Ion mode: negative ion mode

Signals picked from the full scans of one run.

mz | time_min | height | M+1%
126.904 | 13.79 | 1.6e1 | -
146.919 | 13.79 | 1.6e1 | -
475.788 | 13.79 | 1.1e1 | -
245.808 | 13.81 | 7.2e0 | -
144.890 | 13.84 | 2.8e1 | -
346.828 | 13.84 | 1.3e1 | -
237.868 | 13.84 | 1.0e1 | -
217.826 | 13.84 | 7.1e0 | -
529.708 | 13.86 | 1.1e1 | -
202.886 | 13.88 | 1.6e1 | -
126.899 | 13.88 | 9.8e0 | -
884.410 | 13.88 | 7.1e0 | -
240.855 | 13.89 | 1.3e1 | -
259.808 | 13.89 | 1.3e1 | -
189.848 | 13.89 | 1.1e1 | -
117.921 | 13.91 | 3.3e1 | -
144.886 | 13.91 | 2.4e1 | -
332.819 | 13.91 | 1.0e1 | -
127.925 | 13.93 | 1.1e1 | -
137.004 | 13.93 | 8.8e0 | -
119.917 | 13.93 | 5.1e0 | -
342.850 | 13.94 | 2.4e1 | -
325.175 | 13.94 | 1.0e1 | -
340.852 | 13.96 | 3.0e1 | -
474.706 | 13.96 | 9.1e0 | -
177.860 | 13.96 | 7.7e0 | -
311.152 | 13.96 | 7.1e0 | -
201.889 | 13.98 | 1.5e1 | -
143.896 | 14.00 | 1.4e1 | -
112.981 | 14.01 | 1.6e1 | -
262.812 | 14.01 | 1.5e1 | -
314.849 | 14.01 | 6.1e0 | -
485.273 | 14.03 | 2.5e1 | -
317.750 | 14.03 | 8.1e0 | -
144.918 | 14.05 | 2.5e1 | -
104.926 | 14.05 | 1.1e1 | -
192.921 | 14.05 | 9.6e0 | -
143.891 | 14.06 | 1.9e1 | -
274.784 | 14.06 | 1.5e1 | -
137.006 | 14.06 | 1.1e1 | -
129.924 | 14.06 | 6.1e0 | -
176.853 | 14.08 | 2.7e1 | -
134.890 | 14.08 | 2.2e1 | -
101.965 | 14.08 | 9.1e0 | -
311.163 | 14.08 | 8.1e0 | -
316.857 | 14.08 | 5.1e0 | -
490.774 | 14.10 | 1.4e1 | -
429.796 | 14.10 | 1.1e1 | -
101.928 | 14.11 | 1.7e1 | -
562.718 | 14.11 | 8.3e0 | -
178.873 | 14.18 | 1.0e1 | -
146.893 | 14.20 | 2.2e1 | -
304.780 | 14.20 | 8.1e0 | -
144.885 | 14.23 | 1.7e1 | -
143.893 | 14.23 | 1.6e1 | -
140.895 | 14.23 | 1.6e1 | -
199.849 | 14.25 | 1.6e1 | -
238.860 | 14.25 | 1.5e1 | -
154.939 | 14.25 | 9.1e0 | -
118.923 | 14.27 | 1.9e1 | -
490.755 | 14.27 | 1.3e1 | -
750.455 | 14.28 | 2.2e1 | -
198.888 | 14.28 | 1.7e1 | -
126.902 | 14.28 | 1.5e1 | -
713.162 | 14.30 | 1.8e1 | -
113.924 | 14.30 | 1.7e1 | -
148.895 | 14.32 | 1.3e1 | -
926.213 | 14.32 | 1.0e1 | -
125.925 | 14.34 | 1.1e1 | -
144.918 | 14.35 | 3.0e1 | -
340.847 | 14.37 | 1.6e1 | -
245.812 | 14.37 | 1.0e1 | -
137.002 | 14.39 | 9.1e0 | -
118.920 | 14.40 | 2.4e1 | -
824.505 | 14.40 | 1.4e1 | -
180.836 | 14.40 | 1.2e1 | -
322.738 | 14.40 | 1.1e1 | -
710.416 | 14.42 | 1.8e1 | -
146.920 | 14.42 | 1.4e1 | -
360.723 | 14.42 | 1.3e1 | -
161.892 | 14.44 | 3.2e1 | -
751.450 | 14.44 | 1.2e1 | -
169.874 | 14.45 | 1.0e1 | -
142.884 | 14.47 | 2.2e1 | -
201.890 | 14.47 | 1.4e1 | -
125.923 | 14.47 | 1.1e1 | -
144.921 | 14.49 | 1.9e1 | -
236.862 | 14.49 | 1.2e1 | -
104.925 | 14.49 | 7.1e0 | -
134.890 | 14.51 | 2.3e1 | -
143.896 | 14.51 | 9.3e0 | -
240.858 | 14.52 | 1.8e1 | -
692.515 | 14.54 | 9.1e0 | -
169.868 | 14.56 | 8.1e0 | -
925.226 | 14.57 | 1.1e1 | -
710.431 | 14.59 | 1.5e1 | -
485.279 | 14.61 | 2.1e1 | -
178.839 | 14.62 | 1.4e1 | -
344.844 | 14.62 | 1.1e1 | -
190.880 | 14.64 | 8.8e0 | -
140.893 | 14.68 | 1.2e1 | -
220.824 | 14.68 | 1.0e1 | -
102.933 | 14.73 | 2.4e1 | -
142.879 | 14.73 | 1.7e1 | -
340.850 | 14.73 | 1.3e1 | -
145.891 | 14.73 | 8.0e0 | -
138.886 | 14.73 | 7.1e0 | -
200.851 | 14.74 | 2.7e1 | -
240.861 | 14.74 | 1.6e1 | -
796.452 | 14.74 | 1.0e1 | -
148.903 | 14.74 | 8.4e0 | -
144.883 | 14.76 | 2.9e1 | -
126.901 | 14.76 | 1.7e1 | -
344.850 | 14.76 | 1.5e1 | -
477.151 | 14.79 | 8.2e0 | -
265.140 | 14.81 | 6.1e0 | -
144.919 | 14.83 | 2.9e1 | -
710.432 | 14.83 | 1.7e1 | -
262.815 | 14.90 | 3.1e1 | -
178.841 | 14.90 | 2.4e1 | -
178.935 | 14.90 | 9.1e0 | -
353.195 | 14.91 | 2.7e1 | -
244.852 | 14.91 | 2.3e1 | -
264.811 | 14.91 | 2.0e1 | -
238.862 | 14.93 | 2.2e1 | -
160.929 | 14.93 | 2.1e1 | -
125.925 | 14.93 | 1.7e1 | -
180.934 | 14.93 | 1.5e1 | -
114.929 | 14.95 | 2.2e1 | -
894.454 | 14.95 | 9.1e0 | -
325.173 | 14.96 | 3.3e1 | -
318.748 | 14.96 | 2.0e1 | -
713.174 | 15.00 | 3.0e1 | -
101.931 | 15.00 | 2.9e1 | -
125.928 | 15.02 | 1.9e1 | -
796.483 | 15.02 | 1.1e1 | -
276.788 | 15.03 | 1.5e1 | -
340.788 | 15.07 | 1.8e1 | -
242.817 | 15.07 | 1.5e1 | -
380.717 | 15.07 | 1.2e1 | -
485.270 | 15.08 | 3.1e1 | -
176.853 | 15.08 | 2.3e1 | -
242.861 | 15.10 | 2.5e1 | -
274.784 | 15.10 | 2.3e1 | -
201.850 | 15.10 | 1.8e1 | -
234.867 | 15.12 | 2.4e1 | -
142.889 | 15.13 | 2.6e1 | -
145.895 | 15.15 | 2.0e1 | -
750.455 | 15.15 | 1.9e1 | -
304.772 | 15.15 | 1.1e1 | -
132.921 | 15.15 | 1.1e1 | -
258.815 | 15.19 | 1.8e1 | -
200.853 | 15.20 | 3.3e1 | -
101.929 | 15.20 | 3.3e1 | -
237.866 | 15.20 | 3.2e1 | -
140.896 | 15.20 | 2.9e1 | -
362.725 | 15.22 | 3.1e1 | -
260.815 | 15.22 | 2.9e1 | -
216.849 | 15.22 | 2.8e1 | -
144.893 | 15.24 | 3.0e1 | -
475.140 | 15.24 | 1.5e1 | -
222.850 | 15.24 | 1.5e1 | -
261.815 | 15.25 | 2.7e1 | -
145.897 | 15.25 | 1.9e1 | -
198.893 | 15.25 | 1.8e1 | -
593.143 | 15.25 | 1.2e1 | -
243.808 | 15.27 | 2.3e1 | -
579.074 | 15.27 | 1.7e1 | -
239.862 | 15.29 | 2.0e1 | -
264.809 | 15.29 | 1.9e1 | 73
189.883 | 15.29 | 1.5e1 | -
284.784 | 15.29 | 9.8e0 | -
457.307 | 15.30 | 2.5e1 | -
148.895 | 15.30 | 2.2e1 | -
576.071 | 15.30 | 1.1e1 | -
322.783 | 15.34 | 2.3e1 | -
180.848 | 15.34 | 1.7e1 | -
125.924 | 15.34 | 1.2e1 | -
242.861 | 15.36 | 3.0e1 | -
114.931 | 15.36 | 2.7e1 | -
293.168 | 15.36 | 1.8e1 | -
264.813 | 15.37 | 1.7e1 | -
187.886 | 15.37 | 1.6e1 | -
245.811 | 15.39 | 2.1e1 | -
274.782 | 15.39 | 2.1e1 | -
476.148 | 15.39 | 1.5e1 | -
302.786 | 15.39 | 1.4e1 | -
823.506 | 15.41 | 2.6e1 | -
691.510 | 15.41 | 2.1e1 | -
132.918 | 15.41 | 1.0e1 | -
145.893 | 15.42 | 1.7e1 | -
234.815 | 15.44 | 1.4e1 | -
142.888 | 15.46 | 2.7e1 | -
336.780 | 15.46 | 1.3e1 | -
174.862 | 15.47 | 2.8e1 | -
751.451 | 15.47 | 2.0e1 | -
246.816 | 15.47 | 1.6e1 | -
222.848 | 15.47 | 1.4e1 | -
234.868 | 15.49 | 3.0e1 | -
278.787 | 15.49 | 1.4e1 | -
